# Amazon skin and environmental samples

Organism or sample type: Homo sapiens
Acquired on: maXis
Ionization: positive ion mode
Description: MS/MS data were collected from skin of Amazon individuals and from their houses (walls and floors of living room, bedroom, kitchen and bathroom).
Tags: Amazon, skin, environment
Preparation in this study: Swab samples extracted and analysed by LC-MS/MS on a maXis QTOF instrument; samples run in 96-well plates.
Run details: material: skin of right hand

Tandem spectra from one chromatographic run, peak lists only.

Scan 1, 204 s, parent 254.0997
87.0434 = 1595;
95.0854 = 1696;
110.0743 = 1646;
126.1330 = 1796;
143.0897 = 1846;
170.1309 = 2494;
172.0979 = 3667;
173.0999 = 1547;
177.0191 = 1721;
197.1145 = 1621;
200.0786 = 2020;
213.0754 = 1571;
237.0788 = 1671;
254.0977 = 10000

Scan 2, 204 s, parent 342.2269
107.0881 = 7217;
109.1043 = 5430;
155.1095 = 5098;
170.0609 = 6953;
181.1241 = 5430;
189.0730 = 4768;
207.1678 = 5098;
238.0943 = 4570;
299.1831 = 4570;
323.1701 = 4768;
324.2136 = 8081;
326.2305 = 6689;
340.2096 = 4768;
342.2232 = 10000

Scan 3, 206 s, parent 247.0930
87.0452 = 10000;
130.0887 = 5039;
167.0975 = 5693;
173.0998 = 5610;
177.0878 = 4797;
186.1076 = 7725;
190.0830 = 5854;
195.1015 = 7236;
205.1353 = 5854;
221.1187 = 5205;
229.2158 = 6343;
231.1233 = 5039;
235.1065 = 5449;
247.0922 = 9917

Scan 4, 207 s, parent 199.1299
91.0503 = 2625;
117.0694 = 2000;
121.1045 = 2094;
123.0066 = 1750;
125.0946 = 2094;
133.0601 = 2500;
138.0106 = 2031;
141.9954 = 1969;
157.0881 = 1843;
162.0554 = 2188;
167.0651 = 2781;
180.0686 = 2000;
188.1010 = 2625;
199.1312 = 10000

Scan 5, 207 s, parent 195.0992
96.0201 = 4465;
97.9899 = 2856;
135.1205 = 2620;
137.1292 = 3096;
149.0213 = 2559;
153.9494 = 2678;
167.0204 = 3750;
172.9795 = 2678;
175.9362 = 2559;
177.0508 = 3154;
177.1116 = 2798;
177.1540 = 2917;
193.0575 = 2976;
195.0973 = 10000

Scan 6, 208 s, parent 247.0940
91.0523 = 5816;
95.0874 = 6527;
101.0541 = 7038;
122.1043 = 5305;
172.0988 = 10000;
182.1262 = 9389;
193.1212 = 6326;
194.1642 = 6121;
205.1398 = 5510;
206.1076 = 5916;
229.1589 = 6527;
230.1460 = 5406;
231.0729 = 6837;
245.0510 = 7142

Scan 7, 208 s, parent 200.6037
81.0695 = 6503;
86.9785 = 7109;
107.0503 = 7109;
113.9839 = 6383;
152.0363 = 6383;
154.0605 = 7828;
156.1364 = 7229;
158.1040 = 7229;
161.0587 = 8674;
163.0948 = 10000;
165.1298 = 8068;
181.0813 = 6623;
183.1470 = 6743;
188.0944 = 9274

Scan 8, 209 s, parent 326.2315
76.0413 = 4243;
93.0718 = 4187;
109.0672 = 4419;
150.0694 = 4011;
153.0554 = 5405;
205.0586 = 3662;
209.7714 = 4651;
213.0638 = 3721;
215.1817 = 6685;
271.1768 = 3896;
276.0781 = 3721;
280.2327 = 5117;
285.2771 = 6279;
326.2271 = 10000

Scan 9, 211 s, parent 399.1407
167.0616 = 1403;
195.1008 = 2216;
204.0771 = 3721;
205.1354 = 1301;
214.0981 = 1362;
218.0579 = 1423;
240.0893 = 1586;
253.1068 = 1586;
307.1270 = 1321;
328.0849 = 1403;
384.2027 = 1342;
397.1232 = 2500;
397.2311 = 1483;
399.1415 = 10000

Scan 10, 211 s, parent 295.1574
87.0452 = 5928;
109.1024 = 6758;
111.0799 = 6113;
121.1068 = 5835;
139.0074 = 5742;
204.0434 = 6206;
213.0811 = 6943;
221.1365 = 6387;
257.2448 = 10000;
276.1275 = 6758;
277.1129 = 6665;
277.1532 = 9907;
279.1586 = 6206;
295.1570 = 6021

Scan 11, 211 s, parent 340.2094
76.0412 = 2267;
107.0851 = 2949;
133.0876 = 3044;
171.1015 = 4441;
175.1092 = 2267;
181.0892 = 2391;
193.0852 = 3137;
193.1629 = 2795;
227.1068 = 2236;
288.8543 = 3323;
311.1314 = 3230;
324.2164 = 6182;
338.1933 = 6182;
340.2069 = 10000

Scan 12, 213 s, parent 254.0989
109.1045 = 2335;
125.1058 = 2839;
139.0707 = 2412;
147.1176 = 2140;
164.0075 = 2878;
166.1250 = 2296;
168.1374 = 2646;
172.0980 = 10000;
173.1025 = 2140;
182.1449 = 2490;
195.1016 = 4358;
217.0492 = 2568;
251.0866 = 2179;
254.0987 = 8364
